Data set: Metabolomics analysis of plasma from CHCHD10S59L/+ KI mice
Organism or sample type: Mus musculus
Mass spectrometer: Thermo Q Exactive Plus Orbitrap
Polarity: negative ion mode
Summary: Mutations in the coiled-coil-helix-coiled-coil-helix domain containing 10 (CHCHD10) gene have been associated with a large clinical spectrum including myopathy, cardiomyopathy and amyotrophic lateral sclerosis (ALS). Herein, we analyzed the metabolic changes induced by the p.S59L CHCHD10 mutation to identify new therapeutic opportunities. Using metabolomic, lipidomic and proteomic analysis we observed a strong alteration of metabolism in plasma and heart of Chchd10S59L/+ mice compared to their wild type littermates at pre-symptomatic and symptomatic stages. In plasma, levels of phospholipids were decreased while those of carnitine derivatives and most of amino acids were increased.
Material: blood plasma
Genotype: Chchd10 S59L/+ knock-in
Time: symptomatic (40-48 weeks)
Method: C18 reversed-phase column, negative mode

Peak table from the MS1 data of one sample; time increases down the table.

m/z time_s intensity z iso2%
349.237 808 1.8e5 - -
497.274 808 2.1e5 - -
545.276 808 2.0e5 - -
590.347 808 1.5e5 1 -
441.253 808 1.1e6 - -
421.297 808 6.8e5 1 -
114.989 808 1.6e5 - -
552.332 809 6.8e5 - -
279.128 809 1.8e5 - -
114.933 810 7.6e5 - -
114.933 811 7.8e5 - -
442.257 811 2.9e5 - -
413.291 811 2.1e5 1 -
238.932 811 2.1e5 - -
337.239 811 1.9e5 - -
184.915 812 4.1e5 - -
118.926 812 4.7e5 - -
379.157 812 3.2e5 - -
299.260 812 2.5e5 - -
530.285 812 2.4e5 - -
287.223 813 1.6e5 1 -
485.280 813 4.8e5 1 -
451.307 813 2.3e5 1 -
115.907 814 2.6e5 - -
114.989 814 1.8e5 - -
283.228 814 1.8e5 - -
323.259 815 2.3e5 - -
100.932 815 2.1e5 - -
740.284 815 1.7e5 - -
132.867 815 2.1e5 - -
281.143 815 1.9e5 - -
813.286 815 1.8e5 - -
680.250 816 2.6e5 - -
612.262 816 1.1e6 - -
543.340 816 9.7e5 - -
379.235 816 4.3e5 1 -
531.307 816 4.2e5 - -
224.129 816 4.6e5 - -
598.291 816 3.7e5 1 -
333.229 816 1.8e5 - -
806.503 816 1.6e5 - -
568.361 816 1.6e5 - -
481.313 817 5.7e5 1 -
256.156 817 5.6e5 - -
313.275 817 2.2e5 - -
113.023 818 1.9e5 - -
688.263 818 1.7e5 - -
171.946 818 2.0e5 - -
224.185 818 2.2e5 - -
255.233 818 1.9e5 - -
611.327 818 1.5e5 - -
173.925 818 5.5e5 - -
613.265 818 3.6e5 1 -
532.299 819 4.4e5 - -
670.290 819 9.1e5 1 -
738.277 819 6.6e5 1 -
812.282 819 5.7e5 - -
694.265 819 3.0e5 1 -
529.306 819 2.2e5 - -
102.956 819 2.4e5 - -
806.265 820 3.6e5 - -
745.298 820 4.0e5 1 -
594.342 820 2.6e5 - -
61.987 820 2.4e5 - -
666.278 820 1.8e5 - -
342.265 820 1.8e5 - -
478.294 820 1.9e5 - -
118.926 821 3.7e5 - -
351.255 821 1.7e5 - -
257.212 821 2.2e5 - -
421.227 822 2.8e5 - -
658.335 822 2.0e5 - -
584.357 822 2.6e5 1 -
471.381 822 5.3e5 1 -
269.188 822 1.6e5 - -
297.244 822 6.7e5 1 -
356.130 822 4.5e5 1 -
557.327 822 3.5e5 1 -
431.318 822 1.5e5 - -
443.302 823 2.9e5 - -
344.281 823 2.5e5 - -
295.189 823 7.4e5 1 -
357.160 823 3.9e5 - -
429.286 823 2.3e5 - -
414.136 823 2.0e5 - -
561.123 823 1.7e5 - -
227.201 823 6.8e5 1 -
425.148 823 3.1e5 1 -
431.164 823 3.0e5 - -
375.133 823 1.5e5 - -
363.177 824 3.1e5 1 -
493.135 824 2.2e5 - -
499.152 824 2.1e5 - -
100.932 824 2.1e5 - -
61.987 824 2.7e5 - -
445.297 826 5.0e5 1 -
503.300 826 1.5e5 - -
435.312 826 6.7e5 1 -
367.247 826 3.3e5 - -
313.239 826 3.1e5 1 -
114.989 826 1.7e5 - -
325.148 827 1.7e5 - -
114.933 827 7.9e5 - -
134.894 827 2.3e5 - -
369.205 827 2.0e5 - -
115.932 828 2.2e5 - -
285.244 828 8.5e5 1 -
341.270 828 2.0e5 - -
377.143 828 1.9e5 - -
277.218 828 7.2e5 - -
345.205 829 2.0e5 1 -
353.232 829 1.6e5 - -
556.318 829 4.2e5 - -
419.302 829 3.3e5 1 -
558.315 829 1.6e5 - -
335.260 829 3.5e5 1 -
764.293 829 3.1e5 1 -
530.285 829 2.1e5 1 -
61.987 830 2.9e5 - -
281.143 830 1.7e5 - -
652.293 830 3.7e5 - -
638.278 830 3.6e5 1 -
832.281 831 1.8e5 - -
506.325 831 5.1e5 1 -
312.255 831 3.0e5 - -
767.244 831 6.8e5 1 18
653.296 831 1.6e5 - -
100.932 831 2.9e5 - -
636.341 832 3.8e5 1 -
696.305 832 3.6e5 1 -
770.310 832 7.4e5 1 -
114.989 832 1.6e5 - -
706.266 832 1.5e5 - -
838.298 833 3.1e5 - -
173.925 833 4.4e5 - -
421.297 833 2.8e5 1 -
171.102 833 1.9e5 - -
650.406 834 3.7e5 - -
134.894 834 2.0e5 - -
583.343 834 9.6e5 1 8
313.165 834 2.3e5 - -
392.291 835 1.5e5 - -
413.307 835 1.5e5 - -
326.271 835 3.3e5 - -
405.302 835 1.5e5 - -
253.218 836 6.2e5 1 -
529.282 836 4.3e5 1 -
321.205 836 3.2e5 1 -
389.193 836 2.2e5 - -
157.086 836 1.7e5 - -
457.180 836 1.6e5 - -
354.145 836 1.6e5 - -
297.244 836 5.1e5 1 -
382.146 836 2.0e5 1 -
451.164 836 1.8e5 1 -
587.139 836 1.5e5 - -
383.176 836 2.7e5 - -
75.007 836 2.2e5 - -
119.034 836 1.7e5 - -
519.151 836 1.6e5 - -
682.431 837 3.0e5 - -
449.328 838 5.1e5 1 -
712.442 838 2.0e5 - -
84.989 839 2.4e5 - -
370.146 839 2.2e5 - -
437.328 839 1.5e5 - -
89.023 839 1.0e6 - -
145.923 839 5.0e5 1 -
110.975 839 2.9e5 - -
489.363 839 2.8e5 1 -
279.128 839 2.1e5 - -
786.844 839 1.9e5 - -
433.336 839 1.9e5 - -
339.149 839 1.5e5 - -
398.887 839 1.5e5 - -
520.911 840 1.0e6 - -
100.925 840 9.9e5 1 -
582.882 840 7.6e5 1 -
97.930 840 4.2e5 - -
396.892 840 3.6e5 - -
380.191 840 2.2e5 - -
149.027 840 2.1e5 - -
243.947 840 2.0e5 - -
407.284 840 1.5e5 - -
588.899 840 6.9e5 - -
100.932 840 6.0e5 - -
304.914 840 5.5e5 - -
241.217 840 5.0e5 1 -
133.923 840 4.8e5 - -
650.869 840 4.8e5 1 -
440.890 840 3.9e5 - -
294.954 840 3.8e5 - -
184.915 840 3.7e5 - -
327.164 840 3.1e5 - -
576.865 840 2.7e5 - -
224.129 840 2.5e5 - -
327.128 840 2.1e5 - -
549.402 840 2.1e5 - -
375.276 840 2.0e5 - -
307.159 840 1.8e5 - -
